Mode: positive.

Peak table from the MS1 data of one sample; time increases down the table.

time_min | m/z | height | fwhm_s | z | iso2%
6.40 | 214.918 | 2.9e4 | 6 | 1 | -
6.40 | 143.996 | 1.4e4 | 6 | - | -
6.40 | 110.008 | 1.3e4 | 6 | 1 | -
6.40 | 184.002 | 8.8e3 | 2 | - | -
6.40 | 272.933 | 5.8e3 | 5 | - | -
6.40 | 327.249 | 5.5e3 | 4 | - | -
6.40 | 225.911 | 5.3e3 | 7 | - | -
6.40 | 125.085 | 5.1e3 | 8 | - | -
6.40 | 303.231 | 4.8e3 | 4 | - | -
6.40 | 185.115 | 5.3e3 | 6 | - | -
6.40 | 337.272 | 5.3e3 | 4 | - | -
6.41 | 284.330 | 1.5e4 | 3 | 1 | -
6.41 | 82.015 | 5.4e3 | 9 | - | -
6.42 | 507.297 | 7.8e3 | 4 | 2 | -
6.42 | 470.383 | 7.5e3 | 5 | - | -
6.42 | 313.153 | 4.6e3 | 3 | - | -
6.43 | 316.229 | 1.7e4 | 3 | - | -
6.43 | 278.607 | 1.1e4 | 4 | - | -
6.43 | 586.239 | 6.3e3 | 3 | - | -
6.43 | 564.259 | 5.3e3 | 2 | - | -
6.43 | 498.228 | 2.1e4 | 3 | - | -
6.43 | 536.228 | 1.2e4 | 3 | - | -
6.43 | 301.608 | 1.1e4 | 3 | 2 | -
6.43 | 581.251 | 8.2e3 | 2 | - | -
6.43 | 510.268 | 6.8e3 | 1 | - | -
6.43 | 448.339 | 6.4e3 | 2 | - | -
6.43 | 780.554 | 5.6e3 | 3 | 1 | -
6.43 | 810.594 | 5.3e3 | 11 | - | -
6.43 | 538.227 | 4.9e3 | 4 | - | -
6.43 | 287.609 | 4.4e3 | 3 | - | -
6.44 | 459.246 | 2.9e4 | 4 | - | -
6.44 | 251.642 | 2.8e4 | 3 | 2 | -
6.44 | 457.203 | 2.3e4 | 2 | - | -
6.44 | 498.235 | 2.2e4 | 4 | - | -
6.44 | 372.345 | 9.1e3 | 3 | 1 | -
6.44 | 481.926 | 8.1e3 | 1 | - | -
6.44 | 502.518 | 6.0e3 | 2 | - | -
6.44 | 252.643 | 5.6e3 | 3 | - | -
6.44 | 630.317 | 5.2e3 | 3 | - | -
6.44 | 426.570 | 2.2e4 | 2 | - | -
6.44 | 308.294 | 2.0e4 | 3 | 1 | -
6.44 | 959.602 | 1.2e4 | 3 | 1 | 20
6.44 | 539.278 | 1.2e4 | 2 | 2 | -
6.44 | 778.934 | 6.6e3 | 3 | 2 | -
6.45 | 997.556 | 3.5e4 | 2 | - | -
6.45 | 512.318 | 1.3e4 | 3 | 2 | -
6.45 | 512.816 | 1.0e4 | 4 | 2 | -
6.45 | 422.301 | 9.9e3 | 4 | 1 | -
6.45 | 419.250 | 6.7e3 | 4 | - | -
6.45 | 489.772 | 6.0e3 | 3 | - | -
6.45 | 547.354 | 5.3e3 | 3 | - | -
6.45 | 331.127 | 4.8e3 | 9 | - | -
6.45 | 321.206 | 4.7e3 | 3 | - | -
6.45 | 757.922 | 1.1e4 | 2 | 2 | -
6.45 | 562.315 | 7.1e3 | 4 | - | -
6.45 | 531.293 | 5.1e3 | 3 | 2 | -
6.45 | 265.253 | 4.5e3 | 5 | - | -
6.46 | 239.633 | 1.8e4 | 4 | - | -
6.46 | 497.249 | 1.8e4 | 3 | 2 | -
6.46 | 917.594 | 1.2e4 | 3 | 1 | -
6.46 | 470.288 | 1.1e4 | 3 | 2 | -
6.46 | 271.650 | 7.1e3 | 4 | - | -
6.46 | 290.644 | 6.1e3 | 5 | - | -
6.46 | 289.654 | 2.0e4 | 4 | - | -
6.46 | 533.842 | 9.5e3 | 4 | 2 | -
6.46 | 939.566 | 6.6e3 | 3 | 1 | -
6.46 | 267.645 | 5.8e3 | 2 | - | -
6.46 | 282.167 | 5.2e3 | 3 | - | -
6.46 | 894.484 | 4.8e3 | 2 | 1 | -
6.46 | 912.502 | 4.5e3 | 3 | - | -
6.47 | 184.073 | 1.9e4 | 4 | - | -
6.47 | 623.293 | 1.3e4 | 4 | - | -
6.47 | 435.229 | 1.0e4 | 2 | 1 | -
6.47 | 282.652 | 9.4e3 | 2 | - | -
6.47 | 477.781 | 8.8e3 | 3 | - | -
6.47 | 801.994 | 8.2e3 | 3 | 2 | -
6.47 | 526.892 | 7.9e3 | 2 | - | -
6.47 | 802.508 | 7.4e3 | 3 | - | -
6.47 | 981.608 | 6.8e3 | 3 | 1 | 36
6.47 | 715.894 | 5.5e3 | 3 | 1 | -
6.47 | 280.959 | 5.1e3 | 3 | - | -
6.47 | 550.319 | 4.9e3 | 3 | - | -
6.47 | 288.638 | 4.6e3 | 4 | - | -
6.47 | 159.946 | 4.5e3 | 5 | - | -
6.47 | 998.086 | 4.4e3 | 3 | - | -
6.47 | 913.532 | 3.2e4 | 3 | 1 | 18
6.47 | 420.287 | 3.0e4 | 3 | 1 | -
6.47 | 491.311 | 2.7e4 | 3 | 2 | -
6.47 | 717.945 | 2.1e4 | 3 | 2 | -
6.47 | 322.632 | 1.8e4 | 7 | 2 | -
6.47 | 625.453 | 1.7e4 | 2 | 1 | -
6.47 | 364.259 | 1.6e4 | 4 | - | -
6.47 | 875.585 | 1.4e4 | 3 | - | -
6.47 | 508.285 | 1.1e4 | 4 | 2 | -
6.47 | 395.255 | 8.5e3 | 4 | - | -
6.47 | 240.099 | 7.4e3 | 4 | - | -
6.47 | 870.484 | 7.1e3 | 3 | 1 | -
6.47 | 552.316 | 6.8e3 | 4 | 2 | -
6.47 | 897.556 | 6.7e3 | 3 | 1 | -
6.47 | 290.639 | 6.4e3 | 2 | - | -
6.47 | 728.932 | 6.1e3 | 3 | 2 | -
6.47 | 759.974 | 5.8e3 | 3 | 1 | -
6.47 | 415.192 | 5.7e3 | 3 | - | -
6.47 | 509.285 | 5.6e3 | 3 | - | -
6.47 | 521.832 | 5.5e3 | 3 | - | -
6.48 | 456.219 | 3.0e4 | 4 | - | -
6.48 | 284.295 | 2.8e4 | 3 | 1 | -
6.48 | 417.236 | 2.5e4 | 4 | 1 | -
6.48 | 434.203 | 2.4e4 | 4 | - | -
6.48 | 518.774 | 1.3e4 | 3 | 1 | -
6.48 | 230.638 | 1.3e4 | 4 | 1 | -
6.48 | 736.912 | 1.2e4 | 3 | 2 | -
6.48 | 494.218 | 1.1e4 | 3 | 1 | 44
6.48 | 451.211 | 9.7e3 | 5 | - | -
6.48 | 590.328 | 9.0e3 | 5 | - | -
6.48 | 314.642 | 7.7e3 | 7 | 2 | -
6.48 | 770.958 | 7.6e3 | 3 | 1 | -
6.48 | 460.500 | 7.3e3 | 3 | - | -
6.48 | 482.584 | 6.8e3 | 2 | - | -
6.48 | 510.787 | 6.5e3 | 3 | - | -
6.48 | 373.871 | 5.6e3 | 4 | - | -
6.48 | 474.228 | 2.0e4 | 4 | - | -
6.48 | 528.363 | 9.7e3 | 5 | - | -
6.48 | 449.787 | 7.3e3 | 4 | - | -
6.48 | 729.426 | 5.3e3 | 3 | - | -
6.48 | 694.889 | 5.1e3 | 3 | 2 | -
6.48 | 468.762 | 4.9e3 | 4 | - | -
6.48 | 331.621 | 4.6e3 | 6 | - | -
6.49 | 522.249 | 2.2e4 | 5 | - | -
6.49 | 247.630 | 1.0e4 | 5 | - | -
6.49 | 539.241 | 9.9e3 | 4 | 1 | -
6.49 | 476.745 | 9.7e3 | 2 | - | -
6.49 | 566.313 | 4.8e3 | 5 | - | -
6.49 | 507.284 | 8.4e3 | 4 | - | -
6.49 | 644.262 | 6.7e3 | 5 | - | -
6.49 | 566.320 | 5.0e3 | 3 | - | -
6.49 | 645.273 | 4.5e3 | 4 | - | -
6.50 | 629.312 | 2.1e4 | 6 | 1 | -
6.50 | 506.277 | 1.5e4 | 4 | - | -
6.50 | 489.360 | 8.8e3 | 42 | - | -
6.50 | 327.287 | 5.5e3 | 3 | - | -
6.50 | 564.296 | 4.9e3 | 3 | 1 | -
6.51 | 321.208 | 1.9e4 | 2 | - | -
6.51 | 231.906 | 1.0e4 | 1 | - | -
6.51 | 255.942 | 6.8e3 | 2 | - | -
6.51 | 167.989 | 5.4e3 | 4 | - | -
6.52 | 808.584 | 6.6e3 | 16 | - | -
6.52 | 548.370 | 6.4e3 | 2 | 1 | -
6.52 | 726.557 | 4.8e3 | 4 | - | -
6.52 | 572.370 | 2.1e4 | 3 | 1 | -
6.52 | 414.358 | 1.1e4 | 4 | 1 | -
6.52 | 594.351 | 7.5e3 | 3 | 1 | -
6.52 | 363.317 | 6.2e3 | 4 | - | -
6.52 | 305.665 | 4.6e3 | 3 | - | -
6.52 | 516.386 | 4.5e3 | 19 | - | -
6.53 | 300.992 | 9.1e3 | 6 | 1 | 17
6.53 | 468.307 | 7.7e3 | 5 | - | -
6.53 | 428.336 | 8.1e3 | 19 | - | -
6.54 | 274.656 | 7.5e3 | 4 | - | -
6.54 | 406.278 | 2.2e4 | 3 | 1 | -
6.54 | 435.285 | 1.2e4 | 17 | - | -
6.54 | 427.305 | 6.3e3 | 34 | - | -
6.55 | 399.177 | 1.0e4 | 3 | - | -
6.55 | 259.153 | 5.2e3 | 3 | - | -
6.55 | 508.302 | 4.8e3 | 3 | - | -
6.55 | 283.265 | 6.2e3 | 3 | - | -
6.56 | 452.373 | 1.9e4 | 3 | 1 | -
6.56 | 411.094 | 1.8e4 | 3 | 1 | 20
6.56 | 301.140 | 5.2e3 | 5 | - | -
6.56 | 82.014 | 5.0e3 | 27 | - | -
6.56 | 371.100 | 4.9e3 | 4 | 1 | 33
6.56 | 255.945 | 7.0e3 | 3 | - | -
6.57 | 326.378 | 5.8e3 | 3 | 1 | -
6.57 | 491.245 | 4.7e3 | 8 | - | -
6.57 | 637.266 | 5.6e3 | 7 | - | -
6.57 | 272.933 | 4.6e3 | 21 | - | -
6.57 | 217.107 | 4.5e3 | 3 | - | -
6.58 | 319.136 | 4.9e3 | 6 | 2 | -
6.59 | 440.407 | 8.0e3 | 2 | 1 | -
6.59 | 621.297 | 5.8e3 | 7 | - | -
6.60 | 440.412 | 7.5e3 | 3 | 1 | -
6.61 | 414.357 | 2.9e4 | 3 | 1 | 5
6.61 | 461.234 | 6.2e3 | 4 | - | -
6.61 | 229.142 | 4.9e3 | 16 | - | -
6.62 | 506.331 | 1.9e4 | 2 | - | -
6.62 | 464.703 | 1.8e4 | 3 | 1 | -
6.62 | 292.300 | 1.3e4 | 4 | 1 | -
6.62 | 482.234 | 1.1e4 | 5 | - | -
6.62 | 243.647 | 1.0e4 | 4 | - | -
6.62 | 483.287 | 9.8e3 | 3 | 2 | -
6.62 | 443.247 | 8.6e3 | 5 | - | -
6.62 | 464.814 | 5.0e3 | 2 | - | -
6.62 | 665.470 | 6.9e3 | 5 | - | -
6.62 | 565.257 | 6.4e3 | 4 | 1 | -
6.62 | 520.234 | 5.9e3 | 4 | 1 | 63
6.62 | 310.310 | 5.3e3 | 5 | 1 | -
6.62 | 592.328 | 5.0e3 | 5 | 1 | -
6.62 | 570.245 | 4.8e3 | 5 | - | -
6.63 | 530.358 | 3.2e4 | 3 | 1 | -
6.63 | 273.667 | 2.9e4 | 4 | 2 | -
6.63 | 441.207 | 6.9e3 | 5 | - | -
6.63 | 570.352 | 2.9e4 | 3 | 1 | 6
6.63 | 293.664 | 2.1e4 | 3 | 2 | -
6.64 | 309.279 | 1.4e4 | 3 | - | -
6.64 | 780.518 | 6.7e3 | 3 | - | -
6.64 | 217.104 | 5.2e3 | 9 | - | -
6.65 | 450.294 | 1.6e4 | 4 | - | -
6.65 | 253.633 | 1.5e4 | 4 | 2 | -
6.65 | 463.212 | 6.3e3 | 4 | - | -
6.65 | 81.521 | 2.2e4 | 35 | - | -
6.65 | 490.288 | 1.3e4 | 4 | - | -
6.66 | 234.040 | 4.6e3 | 5 | - | -
6.67 | 594.307 | 1.2e4 | 3 | 1 | -
6.67 | 736.484 | 8.6e3 | 4 | 1 | -
6.67 | 283.661 | 8.3e3 | 3 | - | -
6.67 | 239.966 | 5.5e3 | 15 | - | -
6.67 | 510.585 | 1.4e4 | 3 | - | -
6.67 | 143.995 | 1.2e4 | 31 | - | -
6.67 | 316.634 | 5.0e3 | 4 | - | -
6.70 | 284.226 | 2.4e4 | 4 | 1 | -
6.70 | 330.247 | 5.9e3 | 5 | 1 | -
6.70 | 722.504 | 5.3e3 | 5 | 1 | -
6.70 | 389.220 | 4.6e3 | 4 | - | -
6.70 | 349.294 | 1.8e4 | 3 | - | -
6.70 | 151.096 | 1.1e4 | 4 | 1 | -
6.70 | 343.223 | 7.6e3 | 3 | - | -
6.70 | 692.458 | 7.4e3 | 4 | - | -
6.70 | 475.285 | 5.0e3 | 5 | - | -
6.71 | 394.355 | 8.2e3 | 4 | - | -
6.72 | 228.233 | 1.2e4 | 2 | - | -
6.72 | 678.481 | 6.4e3 | 5 | 1 | -
6.72 | 243.647 | 5.4e3 | 3 | - | -
6.73 | 255.945 | 6.7e3 | 2 | - | -
6.73 | 426.357 | 8.4e3 | 4 | - | -
6.73 | 648.435 | 6.8e3 | 5 | 1 | -
6.74 | 474.293 | 6.4e3 | 5 | - | -
6.74 | 234.037 | 5.0e3 | 3 | - | -
6.74 | 261.130 | 4.8e3 | 4 | - | -
6.74 | 634.451 | 9.0e3 | 5 | 1 | -
6.75 | 506.356 | 7.4e3 | 5 | - | -
6.75 | 125.087 | 6.8e3 | 6 | - | -
6.75 | 406.264 | 5.6e3 | 22 | - | -
6.75 | 472.363 | 5.6e3 | 11 | - | -
6.75 | 229.139 | 4.4e3 | 4 | - | -
6.76 | 371.265 | 1.5e4 | 28 | 1 | -
6.76 | 590.424 | 1.1e4 | 5 | 1 | -
6.76 | 255.942 | 7.1e3 | 5 | - | -
6.77 | 142.977 | 2.2e4 | 31 | - | -
6.77 | 604.406 | 5.8e3 | 3 | 1 | -
6.77 | 261.127 | 4.6e3 | 3 | - | -
6.77 | 110.008 | 1.3e4 | 30 | - | -
6.77 | 184.002 | 8.2e3 | 20 | - | -
6.77 | 759.570 | 5.2e3 | 31 | - | -
6.78 | 167.012 | 9.5e3 | 31 | - | -
6.78 | 115.963 | 9.2e3 | 61 | - | -
6.78 | 217.104 | 6.0e3 | 3 | - | -
6.78 | 494.321 | 1.2e4 | 7 | 1 | -
6.78 | 546.396 | 1.1e4 | 5 | 1 | -
6.78 | 512.306 | 5.4e3 | 5 | - | -
6.79 | 546.401 | 1.1e4 | 4 | 1 | -
6.79 | 560.387 | 5.0e3 | 5 | - | -
6.79 | 229.142 | 4.6e3 | 7 | - | -
6.79 | 490.330 | 3.4e4 | 3 | 1 | 6
6.79 | 677.340 | 8.6e3 | 3 | 1 | 19
6.79 | 128.019 | 6.9e3 | 31 | - | -
6.79 | 502.369 | 6.8e3 | 4 | - | -
6.80 | 502.375 | 7.4e3 | 4 | - | -
6.80 | 185.115 | 6.3e3 | 30 | - | -
6.80 | 507.329 | 5.9e3 | 4 | - | -
6.80 | 337.103 | 4.4e3 | 31 | 1 | -
6.80 | 605.550 | 4.8e3 | 26 | - | -
6.81 | 536.369 | 1.5e4 | 5 | - | -
6.81 | 705.584 | 4.7e3 | 6 | - | -
6.81 | 463.300 | 5.1e3 | 6 | - | -
6.82 | 360.362 | 1.2e4 | 3 | 1 | -
6.83 | 419.276 | 6.3e3 | 6 | - | -
6.83 | 217.107 | 5.9e3 | 3 | - | -
6.83 | 428.750 | 6.2e3 | 2 | - | -
6.83 | 375.250 | 6.1e3 | 5 | 1 | -
6.83 | 722.513 | 4.7e3 | 4 | 1 | -
6.84 | 450.356 | 2.5e4 | 3 | 1 | -
6.84 | 280.300 | 6.2e3 | 3 | - | -
6.84 | 491.254 | 4.6e3 | 3 | - | -
6.85 | 474.297 | 3.1e4 | 4 | - | -
6.85 | 245.635 | 2.4e4 | 4 | - | -
6.85 | 452.530 | 1.8e4 | 3 | - | -
6.85 | 490.260 | 1.4e4 | 2 | - | -
6.85 | 447.218 | 1.2e4 | 4 | 1 | -
6.85 | 516.354 | 5.2e3 | 2 | - | -
6.85 | 125.083 | 7.2e3 | 6 | - | -
6.86 | 496.371 | 8.6e3 | 4 | 1 | -
6.86 | 494.358 | 7.6e3 | 2 | 1 | -
6.86 | 574.386 | 4.7e3 | 4 | 1 | -
6.87 | 477.226 | 1.0e4 | 4 | - | -
6.87 | 313.273 | 6.2e3 | 8 | 1 | -
6.88 | 504.306 | 3.2e4 | 3 | 1 | -
6.88 | 260.641 | 2.5e4 | 4 | - | -
6.88 | 520.277 | 1.4e4 | 4 | 1 | -
6.89 | 804.550 | 4.5e3 | 6 | - | -
6.90 | 104.107 | 3.6e4 | 5 | 1 | -
6.90 | 184.072 | 1.0e4 | 4 | - | -
6.90 | 562.325 | 4.6e3 | 3 | 1 | -
6.90 | 490.330 | 1.4e4 | 4 | 1 | -
6.90 | 608.324 | 1.0e4 | 4 | 1 | -
6.90 | 524.602 | 9.8e3 | 3 | - | -
6.91 | 312.364 | 7.5e3 | 4 | - | -
6.92 | 400.379 | 7.1e3 | 3 | - | -
6.92 | 239.966 | 4.7e3 | 6 | - | -
6.94 | 229.139 | 5.3e3 | 3 | - | -
6.94 | 472.358 | 5.8e3 | 6 | - | -
6.95 | 371.767 | 6.5e3 | 46 | - | -
6.95 | 605.545 | 4.8e3 | 5 | - | -
6.95 | 399.771 | 9.1e3 | 39 | 1 | -
6.95 | 627.535 | 5.5e3 | 9 | 1 | -
6.96 | 125.086 | 8.6e3 | 9 | - | -
6.96 | 217.104 | 6.4e3 | 8 | - | -
6.96 | 234.040 | 5.5e3 | 8 | - | -
6.96 | 413.269 | 5.5e3 | 15 | - | -
6.96 | 229.142 | 4.7e3 | 4 | - | -
6.96 | 309.204 | 1.9e4 | 3 | 1 | -
6.96 | 478.328 | 1.5e4 | 4 | 1 | -
6.96 | 225.911 | 1.0e4 | 31 | - | -
6.96 | 134.117 | 5.5e3 | 31 | - | -
6.96 | 156.040 | 4.5e3 | 16 | - | -
6.96 | 412.778 | 4.4e3 | 27 | - | -
6.97 | 184.002 | 6.9e3 | 3 | - | -
6.97 | 343.286 | 7.6e3 | 16 | - | -
6.97 | 428.336 | 5.6e3 | 7 | - | -
6.98 | 140.998 | 1.5e4 | 30 | - | -
6.98 | 508.340 | 6.7e3 | 3 | - | -
7.00 | 780.549 | 2.2e4 | 4 | 1 | -
7.00 | 804.549 | 2.0e4 | 3 | 1 | -
7.00 | 448.291 | 1.4e4 | 3 | - | -
7.00 | 809.586 | 1.4e4 | 3 | - | -
7.00 | 550.386 | 1.2e4 | 3 | 1 | -
7.00 | 572.369 | 9.0e3 | 2 | - | -
7.00 | 867.542 | 7.9e3 | 3 | 1 | -
7.00 | 403.231 | 6.3e3 | 3 | - | -
7.00 | 778.536 | 5.5e3 | 3 | - | -
7.00 | 752.519 | 5.0e3 | 5 | - | -
7.00 | 768.577 | 5.0e3 | 5 | - | -
7.00 | 620.192 | 4.7e3 | 3 | - | -
7.01 | 198.938 | 1.5e4 | 1 | - | -
7.01 | 338.342 | 1.0e4 | 2 | - | -
7.01 | 255.942 | 8.3e3 | 11 | - | -
7.01 | 167.989 | 6.2e3 | 5 | - | -
7.02 | 566.276 | 2.1e4 | 3 | 1 | -
7.02 | 520.776 | 8.1e3 | 4 | - | -
7.02 | 588.257 | 7.4e3 | 4 | - | -
7.02 | 302.617 | 7.4e3 | 4 | - | -
7.02 | 583.264 | 7.3e3 | 4 | 1 | -
7.02 | 512.285 | 6.5e3 | 2 | 2 | -
7.02 | 529.256 | 6.0e3 | 3 | 2 | -
7.02 | 279.612 | 5.0e3 | 4 | - | -
7.02 | 461.263 | 3.4e4 | 3 | 1 | 8
7.02 | 310.310 | 3.2e4 | 4 | 1 | -
7.02 | 483.839 | 3.2e4 | 3 | - | -
7.02 | 538.245 | 2.7e4 | 4 | 1 | 39
7.02 | 269.643 | 2.5e4 | 4 | 2 | -
7.02 | 963.640 | 2.5e4 | 3 | 1 | 16
7.02 | 504.533 | 2.2e4 | 3 | - | -
7.02 | 421.270 | 1.8e4 | 42 | 1 | -
7.02 | 518.252 | 1.6e4 | 5 | 1 | -
7.02 | 483.949 | 1.5e4 | 3 | - | -
7.02 | 464.531 | 1.4e4 | 3 | - | -
7.02 | 273.163 | 1.4e4 | 4 | - | -
7.02 | 985.611 | 1.1e4 | 3 | 1 | 27
7.02 | 290.140 | 9.4e3 | 4 | - | -
7.02 | 494.315 | 7.6e3 | 12 | - | -
7.02 | 493.815 | 7.5e3 | 3 | - | -
7.02 | 760.931 | 5.4e3 | 3 | 2 | -
7.02 | 940.529 | 5.0e3 | 3 | 1 | -
7.02 | 530.253 | 4.4e3 | 3 | - | -
7.03 | 500.243 | 1.1e4 | 5 | - | -
7.03 | 370.364 | 8.7e3 | 5 | 1 | -
7.03 | 459.217 | 5.5e3 | 5 | - | -
7.03 | 252.649 | 5.5e3 | 4 | 2 | -
7.03 | 760.923 | 4.9e3 | 3 | 2 | -
7.04 | 781.949 | 5.3e3 | 3 | 2 | -
7.04 | 514.335 | 1.7e4 | 3 | 2 | -
7.04 | 531.308 | 9.6e3 | 3 | 2 | -
7.04 | 541.293 | 9.3e3 | 3 | 2 | -
7.04 | 442.388 | 8.7e3 | 3 | 1 | -
7.05 | 526.042 | 3.3e4 | 2 | - | -
7.05 | 282.673 | 2.0e4 | 4 | - | -
7.05 | 530.377 | 1.3e4 | 4 | - | -
7.05 | 805.539 | 7.2e3 | 3 | - | -
7.05 | 527.375 | 3.0e4 | 3 | - | -
7.05 | 546.777 | 2.7e4 | 3 | - | -
7.05 | 646.278 | 2.1e4 | 4 | 1 | 19
7.05 | 627.469 | 1.2e4 | 2 | 1 | -
7.05 | 526.178 | 1.2e4 | 3 | - | -
7.05 | 294.186 | 1.0e4 | 4 | 2 | -
7.05 | 546.895 | 5.8e3 | 3 | - | -
7.05 | 553.326 | 5.4e3 | 3 | 2 | -
7.05 | 808.027 | 4.8e3 | 3 | 1 | -
7.06 | 290.665 | 2.7e4 | 5 | 2 | -
7.06 | 323.637 | 1.2e4 | 6 | 2 | -
7.06 | 552.330 | 1.0e4 | 3 | 2 | -
7.06 | 592.347 | 9.3e3 | 5 | 1 | 27
